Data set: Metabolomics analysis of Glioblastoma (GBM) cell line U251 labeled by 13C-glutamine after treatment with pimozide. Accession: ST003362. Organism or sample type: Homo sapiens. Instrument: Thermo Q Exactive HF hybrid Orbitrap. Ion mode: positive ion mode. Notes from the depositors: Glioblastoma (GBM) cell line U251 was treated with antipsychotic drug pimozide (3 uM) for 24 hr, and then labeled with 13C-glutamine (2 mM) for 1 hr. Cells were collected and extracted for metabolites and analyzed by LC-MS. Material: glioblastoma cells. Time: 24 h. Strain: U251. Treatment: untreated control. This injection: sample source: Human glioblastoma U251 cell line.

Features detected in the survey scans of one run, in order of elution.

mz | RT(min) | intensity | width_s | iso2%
148.096 | 1.54 | 1.2e6 | 2 | -
90.055 | 1.54 | 9.5e5 | 4 | -
82.537 | 1.54 | 9.4e5 | 1 | -
213.146 | 1.54 | 7.5e5 | 3 | -
214.051 | 1.54 | 6.9e5 | 2 | -
64.016 | 1.54 | 6.9e5 | 4 | -
151.070 | 1.54 | 6.6e5 | 4 | -
133.561 | 1.54 | 5.9e5 | 2 | -
134.027 | 1.54 | 5.9e5 | 4 | -
127.111 | 1.54 | 4.4e5 | 2 | -
204.988 | 1.54 | 2.6e5 | 1 | -
154.058 | 1.54 | 2.5e5 | 2 | -
138.058 | 1.54 | 2.5e5 | 2 | -
210.098 | 1.54 | 1.9e5 | 1 | -
145.122 | 1.54 | 1.9e5 | 1 | -
132.349 | 1.54 | 1.7e5 | 1 | -
205.082 | 1.54 | 1.7e5 | 1 | -
91.542 | 1.54 | 1.6e5 | 1 | -
178.071 | 1.54 | 8.0e5 | 2 | -
223.063 | 1.54 | 5.7e5 | 1 | -
332.094 | 1.54 | 3.1e5 | 4 | -
216.559 | 1.54 | 2.4e5 | 1 | -
174.075 | 1.54 | 7.3e5 | 6 | -
186.019 | 1.54 | 3.9e5 | 1 | -
137.071 | 1.54 | 2.9e5 | 6 | -
148.112 | 1.54 | 5.3e5 | 6 | -
105.110 | 1.54 | 1.9e5 | 6 | -
104.992 | 1.54 | 1.8e5 | 2 | -
362.014 | 1.55 | 3.7e5 | 2 | -
208.001 | 1.55 | 2.2e5 | 1 | -
215.016 | 1.55 | 1.9e5 | 1 | -
83.037 | 1.55 | 1.8e5 | 1 | -
368.021 | 1.55 | 1.0e6 | 1 | -
276.154 | 1.55 | 3.4e5 | 1 | -
383.996 | 1.55 | 1.6e5 | 1 | -
144.047 | 1.55 | 7.6e5 | 4 | -
357.249 | 1.55 | 6.3e5 | 4 | -
310.112 | 1.55 | 5.6e5 | 4 | -
529.984 | 1.55 | 5.3e5 | 6 | -
608.088 | 1.55 | 4.6e5 | 4 | -
142.948 | 1.55 | 4.4e5 | 6 | -
419.314 | 1.55 | 3.0e5 | 6 | -
427.093 | 1.55 | 2.8e5 | 5 | -
591.981 | 1.55 | 2.7e5 | 4 | -
147.113 | 1.55 | 2.5e5 | 6 | -
425.980 | 1.55 | 1.7e5 | 1 | -
217.118 | 1.55 | 5.4e5 | 1 | -
440.096 | 1.55 | 4.2e5 | 1 | -
83.060 | 1.55 | 3.3e5 | 5 | -
93.054 | 1.55 | 2.6e5 | 1 | -
306.048 | 1.55 | 2.5e5 | 1 | -
144.076 | 1.55 | 1.6e5 | 1 | -
113.034 | 1.55 | 1.6e5 | 3 | -
103.032 | 1.55 | 1.6e5 | 3 | -
551.967 | 1.55 | 1.5e5 | 2 | -
156.138 | 1.56 | 7.7e5 | 6 | -
630.067 | 1.56 | 2.7e5 | 4 | -
61.048 | 1.56 | 2.0e5 | 5 | -
341.002 | 1.56 | 2.3e5 | 5 | -
246.108 | 1.56 | 2.2e5 | 1 | -
185.116 | 1.56 | 2.1e5 | 2 | -
147.076 | 1.56 | 2.9e5 | 5 | -
108.055 | 1.56 | 3.6e5 | 1 | -
261.994 | 1.56 | 3.1e5 | 2 | -
186.034 | 1.56 | 1.9e5 | 6 | -
179.128 | 1.56 | 7.9e5 | 5 | -
156.076 | 1.56 | 6.2e5 | 6 | -
335.063 | 1.56 | 5.8e5 | 1 | -
465.991 | 1.56 | 5.5e5 | 2 | -
153.099 | 1.56 | 3.0e5 | 1 | -
172.120 | 1.56 | 2.7e5 | 3 | -
481.955 | 1.56 | 2.2e5 | 2 | -
132.115 | 1.56 | 1.7e5 | 1 | -
99.080 | 1.56 | 1.7e5 | 3 | -
207.108 | 1.57 | 3.0e5 | 1 | -
240.109 | 1.57 | 2.7e5 | 1 | -
235.092 | 1.57 | 2.1e5 | 1 | -
301.113 | 1.57 | 3.7e5 | 1 | -
125.071 | 1.57 | 2.3e5 | 4 | -
175.119 | 1.57 | 6.9e5 | 3 | -
343.233 | 1.57 | 3.6e5 | 3 | -
137.597 | 1.57 | 3.5e5 | 1 | -
104.070 | 1.57 | 3.3e5 | 5 | -
487.974 | 1.57 | 3.0e5 | 2 | -
855.059 | 1.57 | 2.6e5 | 1 | -
260.171 | 1.57 | 2.1e5 | 1 | -
151.089 | 1.57 | 1.9e5 | 5 | -
540.968 | 1.57 | 1.7e5 | 3 | -
509.955 | 1.57 | 1.6e5 | 2 | -
493.981 | 1.57 | 7.8e5 | 2 | -
69.045 | 1.57 | 4.1e5 | 6 | -
171.149 | 1.57 | 3.3e5 | 6 | -
94.065 | 1.58 | 7.7e5 | 6 | -
102.066 | 1.58 | 3.0e5 | 2 | -
143.081 | 1.58 | 1.9e5 | 1 | -
320.108 | 1.58 | 4.7e5 | 1 | -
191.164 | 1.58 | 3.2e5 | 5 | -
88.087 | 1.58 | 2.8e5 | 2 | -
202.070 | 1.58 | 2.5e5 | 2 | -
184.073 | 1.58 | 1.1e6 | 5 | -
